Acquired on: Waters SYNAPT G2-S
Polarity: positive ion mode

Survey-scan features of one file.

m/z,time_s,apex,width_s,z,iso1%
816.324,633,1.9e2,9,-,-
763.213,633,1.9e2,9,-,-
835.241,634,2.7e2,10,-,-
155.070,634,2.7e2,10,-,-
779.141,634,1.9e2,11,-,-
762.219,635,5.2e2,7,-,-
684.248,635,4.0e2,5,-,-
130.085,635,3.7e2,15,-,-
226.178,635,2.9e2,21,-,-
335.336,635,2.8e2,28,-,-
310.196,635,2.1e2,34,-,-
180.101,635,1.9e2,12,-,-
800.241,636,2.7e2,12,-,-
312.359,639,2.3e2,12,-,-
488.313,640,2.2e2,18,-,-
644.255,640,2.2e2,13,-,-
124.085,643,4.9e2,39,-,-
206.044,643,3.4e2,7,-,-
150.111,644,4.9e2,25,-,-
725.323,644,2.0e2,14,-,-
132.100,644,2.0e2,31,-,-
815.321,647,5.7e2,12,-,-
306.305,647,3.8e2,11,-,-
613.173,647,3.1e2,9,-,-
472.180,647,2.2e2,44,-,-
378.852,647,2.1e2,16,-,-
156.064,648,4.8e2,16,-,-
622.297,648,3.8e2,8,1,42
154.084,648,3.7e2,31,-,-
259.114,648,3.3e2,19,-,-
236.925,648,3.0e2,6,-,-
401.213,648,2.8e2,44,-,-
191.089,648,2.6e2,8,-,-
137.063,648,2.4e2,17,-,-
414.163,648,2.2e2,13,-,-
729.275,649,3.8e2,13,-,-
725.335,649,3.0e2,31,1,36
386.146,649,2.9e2,13,-,-
310.130,649,2.8e2,7,-,-
389.393,649,2.6e2,10,-,-
730.290,649,2.1e2,5,-,-
487.500,650,6.1e2,34,-,-
227.107,650,5.0e2,32,-,-
355.067,650,3.7e2,35,-,-
149.024,650,2.8e2,23,-,-
121.038,650,2.4e2,9,-,-
528.507,650,2.3e2,8,-,-
176.959,650,2.1e2,17,-,-
660.224,651,3.0e2,27,-,-
832.294,651,2.3e2,15,-,-
555.180,651,2.1e2,11,-,-
317.081,652,3.0e2,7,-,-
763.201,652,2.4e2,17,-,-
558.211,652,2.1e2,11,-,-
180.101,653,3.6e2,23,-,-
348.321,653,3.5e2,33,-,-
310.127,653,3.3e2,20,-,-
309.163,653,2.9e2,31,-,-
294.171,653,2.4e2,8,-,-
730.280,654,3.7e2,17,-,-
310.165,654,3.2e2,33,-,-
144.099,654,3.1e2,20,-,-
346.306,654,2.7e2,20,-,-
375.097,654,2.5e2,23,-,-
558.219,654,2.5e2,27,-,-
217.102,654,2.4e2,20,-,-
255.133,654,2.4e2,8,-,-
128.069,654,2.0e2,59,-,-
169.132,655,4.7e2,8,-,-
186.056,655,2.8e2,22,-,-
302.101,655,2.5e2,29,-,-
168.066,655,2.4e2,12,-,-
190.105,655,2.1e2,51,-,-
619.339,655,2.0e2,7,-,-
146.079,656,3.1e2,19,-,-
345.149,656,2.4e2,15,-,-
432.173,656,2.2e2,38,-,-
381.141,656,2.2e2,13,-,-
318.916,656,2.1e2,9,-,-
553.262,656,2.1e2,13,-,-
181.167,656,2.1e2,13,-,-
613.175,657,2.4e2,21,-,-
253.116,657,2.2e2,8,-,-
516.533,658,2.1e2,19,-,-
540.439,658,2.0e2,9,-,-
386.118,658,1.9e2,19,-,-
151.624,659,4.1e2,14,-,-
206.042,659,3.9e2,22,-,-
644.252,659,3.5e2,31,-,-
446.129,659,2.8e2,17,-,-
346.128,659,2.6e2,27,-,-
811.363,659,2.5e2,17,-,-
430.154,659,2.2e2,13,-,-
170.091,659,2.1e2,46,-,-
324.144,659,2.0e2,16,-,-
294.169,660,3.6e2,34,-,-
450.226,660,3.1e2,56,-,-
116.069,660,2.8e2,20,-,-
460.472,660,2.5e2,12,-,-
424.196,660,2.1e2,10,-,-
366.403,660,2.1e2,4,-,-
815.320,661,5.9e2,15,-,-
574.192,661,4.2e2,15,-,-
281.087,661,2.6e2,15,-,-
811.373,661,2.6e2,9,-,-
208.095,661,2.0e2,15,-,-
356.871,661,2.0e2,25,-,-
375.092,663,4.4e2,20,-,-
241.269,663,3.8e2,17,-,-
679.318,663,3.1e2,11,-,-
832.305,663,3.1e2,8,-,-
725.322,663,3.0e2,5,-,-
612.182,663,2.9e2,9,-,-
327.198,663,2.2e2,11,-,-
386.149,663,2.1e2,11,-,-
199.177,663,1.9e2,10,-,-
537.157,664,3.0e2,12,-,-
792.355,664,2.3e2,12,-,-
281.084,664,2.2e2,9,-,-
374.339,666,2.6e2,5,-,-
191.090,666,2.0e2,39,-,-
237.151,666,2.0e2,21,-,-
794.366,667,2.2e2,8,-,-
489.153,668,2.1e2,11,-,-
363.368,668,2.0e2,42,-,-
295.128,668,2.0e2,24,-,-
687.203,669,3.7e2,13,-,-
170.127,669,2.6e2,43,-,-
836.213,669,2.4e2,10,-,-
415.032,670,2.4e2,23,-,-
286.308,670,2.1e2,9,-,-
815.327,671,4.5e2,6,-,-
487.506,671,3.3e2,10,-,-
389.392,671,2.1e2,14,-,-
835.238,672,5.8e2,9,-,-
306.303,672,4.3e2,15,-,-
317.079,672,3.0e2,7,-,-
763.201,672,2.4e2,10,-,-
337.139,672,2.0e2,13,-,-
688.191,673,3.9e2,37,-,-
280.093,674,3.9e2,5,-,-
319.126,675,2.4e2,34,-,-
309.159,675,2.0e2,8,-,-
196.876,677,2.6e2,24,-,-
792.353,677,2.2e2,29,-,-
155.069,679,3.3e2,14,-,-
535.230,679,3.2e2,36,-,-
231.064,679,2.6e2,45,-,-
570.448,679,2.2e2,18,-,-
837.222,679,2.1e2,17,-,-
423.194,680,4.4e2,13,1,38
154.084,680,3.8e2,8,-,-
136.929,680,3.5e2,20,-,-
622.294,680,3.3e2,9,-,-
439.166,680,2.7e2,31,-,-
116.069,680,2.4e2,12,-,-
660.223,681,4.3e2,21,-,-
488.155,681,4.1e2,13,-,-
228.087,681,3.7e2,24,-,-
111.090,681,3.5e2,22,-,-
489.155,681,2.8e2,18,-,-
265.113,681,2.8e2,50,-,-
794.375,681,2.2e2,9,-,-
295.129,681,2.2e2,20,-,-
217.103,681,2.0e2,34,-,-
613.175,681,2.0e2,15,-,-
168.046,682,4.7e2,21,-,-
392.241,682,4.2e2,17,-,-
706.319,682,3.9e2,12,-,-
281.087,682,3.3e2,9,-,-
593.283,682,3.2e2,14,-,-
224.091,682,3.0e2,11,-,-
816.319,682,2.8e2,11,-,-
341.014,682,2.6e2,27,-,-
268.261,682,2.5e2,16,-,-
234.905,682,2.3e2,17,-,-
288.084,682,2.2e2,21,-,-
402.405,682,2.2e2,43,-,-
352.211,682,2.1e2,25,-,-
275.102,683,5.4e2,23,-,-
536.259,683,5.0e2,9,-,-
449.196,683,4.8e2,15,-,-
764.630,683,4.4e2,23,-,-
746.260,683,4.0e2,16,-,-
816.329,683,3.7e2,16,-,-
376.353,683,3.5e2,24,-,-
317.083,683,3.1e2,8,-,-
186.057,683,2.7e2,38,-,-
210.110,683,2.3e2,19,-,-
359.120,684,5.4e2,10,-,-
212.090,684,4.2e2,8,-,-
326.375,684,4.0e2,59,-,-
255.131,684,3.7e2,30,-,-
253.153,684,3.3e2,9,-,-
363.162,684,3.2e2,7,-,-
555.175,684,3.0e2,27,-,-
730.285,684,2.8e2,18,-,-
691.586,684,2.6e2,10,-,-
310.198,684,2.1e2,39,-,-
666.575,684,2.0e2,10,-,-
